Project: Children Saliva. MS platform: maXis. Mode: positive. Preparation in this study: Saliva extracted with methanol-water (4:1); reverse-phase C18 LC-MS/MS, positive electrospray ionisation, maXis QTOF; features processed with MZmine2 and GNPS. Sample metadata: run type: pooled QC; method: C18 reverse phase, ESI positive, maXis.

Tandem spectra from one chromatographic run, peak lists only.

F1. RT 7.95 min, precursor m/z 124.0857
{"mass": [107.0597, 124.0865], "height": [6, 100]}

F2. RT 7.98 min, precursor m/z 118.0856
{"mass": [116.9688, 118.0297, 118.0862], "height": [3, 11, 100]}

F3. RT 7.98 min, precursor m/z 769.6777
{"mass": [164.9827, 178.9981, 184.8854, 194.9972, 196.9766, 198.0129, 232.8196, 252.0117, 267.0600, 283.8327, 431.2809, 437.2795, 451.2785, 615.6016, 651.9318, 716.4723, 767.6205, 769.6710], "height": [15, 53, 12, 13, 10, 9, 13, 14, 15, 9, 11, 10, 10, 11, 13, 14, 10, 100]}

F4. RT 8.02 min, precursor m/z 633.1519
{"mass": [287.0025, 299.0792, 319.1496, 340.7778, 357.0535, 359.0639, 363.2339, 422.9996, 446.1115, 451.0975, 478.6707, 493.2818, 555.4357, 591.8143, 594.0027, 630.4763, 630.5913, 633.1463], "height": [8, 12, 11, 14, 9, 11, 10, 13, 9, 12, 7, 14, 8, 8, 11, 10, 7, 100]}

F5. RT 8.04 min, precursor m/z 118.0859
{"mass": [80.9382, 118.0858], "height": [13, 100]}

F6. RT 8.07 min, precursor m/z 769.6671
{"mass": [164.9881, 179.0016, 180.9894, 194.9969, 197.0162, 213.0044, 250.0872, 283.0978, 297.0929, 344.0163, 386.2675, 435.2739, 435.7117, 436.2665, 454.1223, 568.8914, 584.5394, 724.9070], "height": [53, 42, 46, 100, 65, 42, 47, 62, 64, 44, 41, 80, 33, 32, 41, 33, 34, 46]}

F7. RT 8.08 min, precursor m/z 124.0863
{"mass": [123.0910, 123.9605, 124.0372, 124.0854], "height": [15, 6, 5, 100]}

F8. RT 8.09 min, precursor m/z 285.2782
{"mass": [83.0462, 83.0863, 89.0502, 102.0891, 105.0718, 115.0642, 117.0813, 143.1088, 181.2157, 209.1858, 215.1918, 241.2918, 243.8800, 248.2463, 257.1350, 261.9059, 268.2271, 285.2748], "height": [8, 10, 7, 7, 7, 7, 7, 8, 7, 5, 16, 6, 19, 7, 7, 6, 8, 100]}

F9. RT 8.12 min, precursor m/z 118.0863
{"mass": [117.0653, 118.0852, 118.2143], "height": [13, 100, 3]}

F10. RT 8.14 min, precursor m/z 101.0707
{"mass": [101.0150, 101.0697], "height": [22, 100]}

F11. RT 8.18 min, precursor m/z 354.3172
{"mass": [99.0639, 115.9622, 125.0796, 129.0729, 131.0877, 142.0655, 146.1086, 147.0858, 183.1768, 185.1318, 312.9606, 313.2915, 314.2996, 331.3031, 332.3060, 349.3176, 350.3162, 354.3160], "height": [5, 3, 5, 5, 6, 4, 5, 3, 4, 3, 4, 14, 4, 100, 17, 6, 5, 86]}

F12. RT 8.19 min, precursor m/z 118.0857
{"mass": [117.9585, 118.0872, 118.1253], "height": [10, 100, 10]}

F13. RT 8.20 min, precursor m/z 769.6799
{"mass": [164.9863, 179.0001, 179.9975, 180.9790, 182.9788, 194.9952, 198.9927, 220.0273, 229.0051, 230.0038, 237.0532, 280.1221, 309.1961, 321.2486, 376.3370, 449.2980, 684.0473, 769.6765], "height": [11, 18, 15, 24, 11, 32, 14, 8, 9, 9, 11, 7, 9, 11, 8, 11, 6, 100]}

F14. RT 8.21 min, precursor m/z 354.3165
{"mass": [77.0056, 98.0455, 99.0608, 100.0618, 103.0377, 113.0759, 117.0770, 127.0875, 131.0891, 228.1162, 295.2648, 313.2931, 314.2917, 331.3012, 332.3065, 333.2998, 349.3177, 354.3156], "height": [4, 4, 10, 3, 4, 7, 5, 3, 6, 3, 5, 17, 3, 100, 13, 4, 5, 100]}

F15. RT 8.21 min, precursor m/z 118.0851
{"mass": [117.9586, 118.0854], "height": [13, 100]}

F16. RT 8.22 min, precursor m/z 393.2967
{"mass": [95.0847, 99.1161, 149.0226, 150.0240, 151.0273, 168.0300, 177.0833, 207.0969, 279.1594, 283.1498, 327.1544, 333.9265, 338.2790, 347.1487, 353.2719, 354.1938, 354.3236, 393.2953], "height": [13, 15, 100, 8, 15, 9, 12, 11, 15, 9, 11, 14, 9, 19, 9, 16, 13, 65]}

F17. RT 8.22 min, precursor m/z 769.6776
{"mass": [145.0903, 156.1390, 166.9837, 180.9963, 194.9946, 197.0148, 211.0033, 213.0092, 213.0969, 215.9808, 220.0270, 284.0711, 285.0782, 299.1163, 457.3427, 510.3001, 765.5148, 769.6772], "height": [18, 13, 15, 28, 39, 30, 10, 22, 11, 13, 11, 10, 14, 10, 12, 11, 11, 100]}

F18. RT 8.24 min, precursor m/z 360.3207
{"mass": [111.1139, 151.1494, 180.8707, 185.8842, 190.8999, 225.2155, 283.1461, 334.2828, 337.8172, 360.3209], "height": [10, 17, 9, 17, 18, 4, 14, 21, 16, 100]}

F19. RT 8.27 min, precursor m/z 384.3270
{"mass": [196.1784, 216.9188, 326.1561, 342.1382, 359.9341, 382.3367, 384.3259], "height": [24, 14, 15, 16, 16, 30, 100]}

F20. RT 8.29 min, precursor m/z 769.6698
{"mass": [164.9910, 165.9847, 175.1280, 178.9999, 194.9983, 196.9725, 197.0211, 198.9717, 214.9884, 217.0123, 223.0317, 228.9973, 237.0431, 281.1030, 297.0640, 556.7998, 599.4189, 769.6759], "height": [11, 10, 12, 32, 20, 17, 11, 10, 11, 11, 10, 15, 10, 19, 11, 9, 9, 100]}

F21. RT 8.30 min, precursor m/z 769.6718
{"mass": [164.9894, 166.9788, 179.0003, 180.9816, 182.9575, 197.0159, 213.0037, 215.0049, 247.0089, 263.1012, 272.0532, 344.1506, 417.2748, 417.8230, 476.2979, 550.9945, 766.7468, 769.6736], "height": [10, 8, 25, 7, 6, 8, 10, 6, 6, 6, 6, 10, 6, 8, 6, 6, 7, 100]}

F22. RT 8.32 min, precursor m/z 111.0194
{"mass": [87.0924, 99.9467, 111.0200], "height": [40, 17, 100]}

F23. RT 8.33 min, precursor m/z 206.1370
{"mass": [119.9759, 120.0350, 165.1144, 166.0877, 188.1282, 189.0245, 206.1394], "height": [19, 5, 20, 23, 16, 20, 100]}

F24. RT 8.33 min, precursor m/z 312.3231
{"mass": [271.2690, 272.9879, 294.2413, 310.3041, 312.3265], "height": [11, 5, 8, 7, 100]}

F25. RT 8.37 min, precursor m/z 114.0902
{"mass": [113.0649, 113.7903, 114.0896, 114.5065], "height": [9, 8, 100, 8]}

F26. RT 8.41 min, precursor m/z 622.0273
{"mass": [101.0613, 150.0628, 186.9658, 244.8498, 289.9623, 311.9444, 316.8647, 329.9578, 337.3499, 351.9557, 391.9719, 455.2082, 478.0044, 544.4634, 556.7633, 562.9623, 575.4542, 622.0277], "height": [10, 6, 9, 5, 14, 6, 6, 7, 6, 13, 6, 6, 6, 5, 5, 7, 8, 100]}

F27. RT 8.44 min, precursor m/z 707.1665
{"mass": [224.0602, 225.0599, 281.0597, 287.0066, 301.0539, 327.9637, 355.0584, 357.0609, 358.0689, 384.0407, 447.1095, 449.1892, 460.9602, 485.7216, 532.9839, 672.1422, 705.5444, 707.1653], "height": [6, 9, 6, 8, 11, 7, 8, 7, 10, 6, 7, 6, 6, 7, 6, 6, 6, 100]}

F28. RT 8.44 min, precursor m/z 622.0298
{"mass": [133.9838, 186.9604, 196.8639, 225.9287, 227.9238, 270.9196, 272.9262, 287.9331, 311.9424, 329.9538, 349.9677, 477.9928, 517.2233, 540.0020, 564.5999, 569.4382, 619.4389, 622.0278], "height": [7, 6, 6, 8, 7, 6, 6, 8, 7, 7, 5, 6, 5, 15, 5, 7, 8, 100]}

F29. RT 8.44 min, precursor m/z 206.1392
{"mass": [159.9689, 189.1063, 190.0986, 195.9844], "height": [97, 75, 100, 85]}

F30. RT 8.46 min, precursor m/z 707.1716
{"mass": [175.0962, 214.0596, 223.0589, 285.0530, 297.0774, 299.0624, 320.7707, 430.0858, 431.0832, 433.0607, 447.1117, 533.3539, 592.3771, 607.3928, 655.1545, 664.4537, 705.2296, 707.1670], "height": [9, 11, 10, 7, 15, 9, 9, 10, 9, 10, 16, 14, 10, 8, 6, 11, 8, 100]}

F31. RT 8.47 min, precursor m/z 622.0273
{"mass": [228.9153, 230.0014, 247.1235, 250.9749, 265.0930, 265.2113, 274.9293, 284.2904, 287.9426, 290.0071, 328.9825, 352.9340, 365.9836, 371.9694, 476.0626, 503.1325, 540.0131, 622.0223], "height": [5, 11, 8, 8, 6, 8, 12, 10, 8, 7, 7, 7, 7, 5, 6, 8, 14, 100]}

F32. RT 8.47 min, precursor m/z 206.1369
{"mass": [102.0525, 170.1197, 176.9701, 177.1343, 206.1402], "height": [38, 46, 31, 26, 100]}

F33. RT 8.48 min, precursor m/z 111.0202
{"mass": [100.0092, 111.0206], "height": [64, 100]}

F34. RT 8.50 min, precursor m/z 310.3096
{"mass": [138.1348, 142.9011, 205.0440, 243.0801, 246.8998, 268.3009, 274.8797, 287.2218, 294.2421, 294.2906, 308.2938, 310.3112], "height": [20, 7, 35, 19, 15, 21, 27, 5, 13, 17, 16, 100]}

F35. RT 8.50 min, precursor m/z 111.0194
{"mass": [98.5134, 99.5117, 100.0133, 100.2071, 100.5098, 101.5693], "height": [31, 100, 22, 15, 70, 9]}

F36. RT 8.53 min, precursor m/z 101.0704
{"mass": [85.8091, 87.0690, 101.0735], "height": [3, 4, 100]}

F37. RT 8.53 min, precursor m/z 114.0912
{"mass": [77.0381, 114.0897], "height": [30, 100]}

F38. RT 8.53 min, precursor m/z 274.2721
{"mass": [117.9579, 162.9034, 189.1674, 195.1396, 202.1205, 212.1566, 256.2697, 272.7072, 274.2738], "height": [8, 11, 16, 15, 14, 10, 25, 9, 100]}

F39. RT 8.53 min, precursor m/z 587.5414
{"mass": [191.1213, 339.1141, 366.0969, 381.0262, 424.4130, 494.5803, 530.5224, 542.9012, 571.5054, 584.3537, 587.5438], "height": [5, 4, 2, 5, 2, 5, 3, 4, 4, 5, 100]}

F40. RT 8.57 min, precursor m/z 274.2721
{"mass": [191.9142, 215.1855, 230.0913, 230.2482, 231.1510], "height": [50, 100, 26, 67, 20]}

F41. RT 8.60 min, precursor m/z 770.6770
{"mass": [164.9892, 179.0004, 180.0355, 180.9958, 182.9954, 195.9949, 197.9763, 198.9858, 210.9908, 213.0044, 214.9800, 229.0052, 283.0838, 313.0844, 419.2661, 457.2816, 538.9208, 770.6796], "height": [12, 17, 6, 12, 10, 7, 7, 9, 17, 16, 11, 15, 6, 6, 7, 6, 7, 100]}

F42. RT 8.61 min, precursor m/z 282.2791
{"mass": [165.1607, 183.0843, 184.1668, 196.8688, 241.9018, 243.8452, 243.8834, 247.2474, 261.9533, 280.7698, 282.2818], "height": [16, 29, 13, 9, 15, 18, 15, 12, 8, 10, 100]}

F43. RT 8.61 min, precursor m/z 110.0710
{"mass": [99.5132, 110.0723], "height": [11, 100]}

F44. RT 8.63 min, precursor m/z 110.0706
{"mass": [108.5130, 110.0701], "height": [7, 100]}

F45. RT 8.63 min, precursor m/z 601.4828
{"mass": [115.0754, 163.9655, 165.1619, 178.9972, 179.1767, 194.1944, 194.9937, 199.1421, 213.0060, 214.9876, 239.0233, 240.2648, 248.9137, 269.0875, 281.1035, 297.1995, 349.2089, 601.4835], "height": [16, 14, 13, 22, 12, 13, 30, 13, 13, 16, 12, 12, 14, 15, 22, 12, 13, 100]}

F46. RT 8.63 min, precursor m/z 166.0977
{"mass": [110.1067, 124.0943, 125.0753, 166.0992], "height": [8, 13, 15, 100]}

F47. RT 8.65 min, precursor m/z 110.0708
{"mass": [90.5081, 99.5131, 108.5149, 110.0717], "height": [11, 37, 15, 100]}

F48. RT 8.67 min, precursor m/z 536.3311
{"mass": [183.1644, 195.2205, 196.0639, 253.0393, 274.8045, 281.2982, 282.2812, 299.3057, 309.1113, 310.1060, 365.1693, 366.1723, 383.1697, 421.2301, 422.2360, 477.2946, 478.2857, 536.3242], "height": [13, 10, 10, 62, 11, 23, 26, 20, 24, 32, 100, 28, 10, 42, 13, 79, 34, 11]}

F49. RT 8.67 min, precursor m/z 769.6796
{"mass": [115.0724, 164.9857, 178.9981, 180.0033, 180.9790, 194.9939, 196.9780, 197.0080, 213.0002, 229.0018, 230.0009, 236.0271, 251.0892, 258.0312, 337.2259, 435.2814, 449.2970, 769.6731], "height": [5, 14, 17, 10, 12, 9, 8, 5, 11, 16, 4, 7, 4, 4, 4, 5, 6, 100]}

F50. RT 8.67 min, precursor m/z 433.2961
{"mass": [166.9973, 179.9279, 180.9829, 194.9968, 197.0078, 211.9509, 221.0312, 225.1473, 228.9936, 229.1218, 247.0185, 273.1364, 289.1700, 350.9517, 354.1676, 370.7650, 414.4195, 433.2974], "height": [19, 18, 27, 29, 8, 16, 20, 3, 20, 5, 18, 23, 5, 15, 17, 9, 12, 100]}

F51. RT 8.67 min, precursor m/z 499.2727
{"mass": [152.9828, 211.2038, 223.1064, 297.9050, 457.0455, 475.3978, 475.7685, 478.4698, 499.2800], "height": [25, 13, 18, 15, 29, 25, 6, 13, 100]}

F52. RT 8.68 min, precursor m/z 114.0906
{"mass": [96.0781, 114.0901], "height": [2, 100]}

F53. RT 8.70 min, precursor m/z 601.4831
{"mass": [164.9845, 179.0026, 180.0689, 213.0013, 230.9806, 234.2091, 237.1956, 281.0985, 283.0805, 293.0167, 306.9953, 361.1547, 381.1544, 537.5298, 543.4922, 553.5072, 599.4129, 601.4872], "height": [16, 22, 12, 28, 10, 12, 12, 24, 14, 13, 9, 11, 9, 10, 11, 10, 12, 100]}

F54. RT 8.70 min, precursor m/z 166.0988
{"mass": [124.0845, 125.0990, 166.1007], "height": [5, 16, 100]}

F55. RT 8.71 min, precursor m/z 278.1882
{"mass": [105.0703, 165.0713, 186.0235, 191.0871, 219.0552, 232.0973, 233.1346, 259.1227], "height": [100, 39, 22, 27, 10, 52, 14, 32]}

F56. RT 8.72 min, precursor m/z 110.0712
{"mass": [94.0257, 110.0719], "height": [15, 100]}

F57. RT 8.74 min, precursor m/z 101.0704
{"mass": [99.7179, 100.0761, 101.0698], "height": [3, 13, 100]}

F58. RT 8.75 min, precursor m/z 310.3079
{"mass": [166.8875, 221.1490, 293.2240, 293.2841, 310.3091], "height": [17, 16, 17, 11, 100]}

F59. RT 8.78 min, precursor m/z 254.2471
{"mass": [124.0817, 143.8503, 184.8910, 213.1078, 237.2155, 238.1950, 254.2471], "height": [33, 17, 24, 19, 18, 24, 100]}

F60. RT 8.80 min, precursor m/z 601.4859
{"mass": [178.9963, 179.9927, 180.9784, 194.9902, 195.9971, 197.0070, 198.9828, 214.9889, 228.9937, 230.0028, 263.0916, 281.1011, 298.0968, 343.3111, 435.2708, 457.7512, 599.4041, 601.4797], "height": [65, 14, 32, 27, 15, 14, 24, 25, 34, 17, 13, 18, 14, 16, 12, 13, 25, 100]}

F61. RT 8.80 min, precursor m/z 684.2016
{"mass": [240.0940, 266.9868, 299.0663, 341.0150, 341.0491, 356.0671, 359.0344, 361.0146, 362.0321, 400.9959, 429.0898, 432.0898, 513.3536, 570.3986, 645.0143, 653.1083, 661.1128, 684.1982], "height": [25, 26, 18, 23, 17, 36, 62, 22, 27, 18, 58, 16, 20, 18, 20, 17, 17, 100]}

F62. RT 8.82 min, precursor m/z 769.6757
{"mass": [164.9861, 179.0026, 180.0035, 194.9940, 196.9724, 197.0104, 210.9883, 211.9867, 213.0037, 228.9987, 267.0838, 297.1183, 333.9300, 435.2693, 450.2855, 482.4025, 541.3784, 769.6713], "height": [9, 17, 4, 7, 7, 14, 7, 4, 18, 5, 10, 6, 4, 5, 4, 5, 5, 100]}

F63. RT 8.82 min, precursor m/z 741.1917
{"mass": [167.0806, 221.0847, 239.1001, 240.9750, 281.0523, 299.0554, 300.0564, 326.9619, 341.0097, 355.0690, 359.0366, 409.1508, 415.0547, 429.0952, 495.2693, 503.0974, 503.1742, 505.1157], "height": [24, 31, 24, 20, 60, 90, 32, 40, 23, 35, 54, 18, 22, 49, 20, 100, 19, 18]}

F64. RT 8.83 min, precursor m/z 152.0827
{"mass": [151.0853, 151.0998, 151.1287, 152.0800, 152.1122], "height": [41, 58, 60, 100, 58]}

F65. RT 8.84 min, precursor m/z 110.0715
{"mass": [93.0447, 110.0723], "height": [3, 100]}

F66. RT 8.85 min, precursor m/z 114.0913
{"mass": [113.0691, 114.0906], "height": [13, 100]}

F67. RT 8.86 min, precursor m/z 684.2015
{"mass": [207.0251, 225.0390, 281.0543, 283.0326, 285.0064, 300.0571, 322.0767, 341.0107, 355.0617, 359.0255, 383.0568, 429.0864, 430.0911, 431.0843, 465.9826, 483.4913, 597.9332, 684.2019], "height": [18, 28, 36, 17, 17, 16, 19, 21, 78, 22, 23, 32, 30, 22, 21, 17, 17, 100]}

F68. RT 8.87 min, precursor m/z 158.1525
{"mass": [156.9999, 158.1085, 158.1521, 158.3675], "height": [13, 9, 100, 5]}

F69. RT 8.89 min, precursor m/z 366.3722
{"mass": [135.1147, 154.0735, 157.1234, 168.1893, 179.1377, 283.8454, 310.3069, 332.3022, 332.3358, 349.3466, 364.3705, 366.3696], "height": [12, 8, 14, 10, 11, 11, 7, 8, 10, 12, 3, 100]}

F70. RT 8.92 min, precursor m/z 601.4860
{"mass": [131.0677, 178.9990, 180.9909, 197.0152, 198.9713, 213.0052, 228.9991, 250.0914, 259.2334, 267.0891, 284.9998, 298.1071, 318.2527, 389.2773, 449.2994, 467.2868, 583.8900, 601.4835], "height": [7, 21, 12, 19, 7, 8, 17, 7, 15, 12, 13, 8, 8, 8, 11, 10, 10, 100]}

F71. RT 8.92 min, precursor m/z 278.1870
{"mass": [95.8617, 109.1226, 117.0876, 136.0904, 168.0224, 179.0795, 254.0546, 276.2762, 278.1906], "height": [4, 19, 20, 16, 11, 14, 13, 16, 100]}

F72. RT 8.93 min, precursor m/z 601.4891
{"mass": [112.1213, 164.9862, 175.1415, 180.0039, 193.9762, 194.9944, 195.9998, 205.0134, 213.0004, 229.0060, 256.2721, 265.0577, 267.0850, 282.0909, 283.0886, 381.3354, 561.3641, 601.4860], "height": [9, 8, 11, 10, 8, 15, 9, 9, 26, 13, 9, 8, 11, 9, 9, 7, 9, 100]}

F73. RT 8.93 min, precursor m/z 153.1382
{"mass": [100.9432, 111.0635, 124.0841], "height": [80, 100, 86]}

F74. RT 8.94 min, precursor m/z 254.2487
{"mass": [111.1103, 126.1641, 133.0830, 254.2449], "height": [15, 3, 11, 100]}
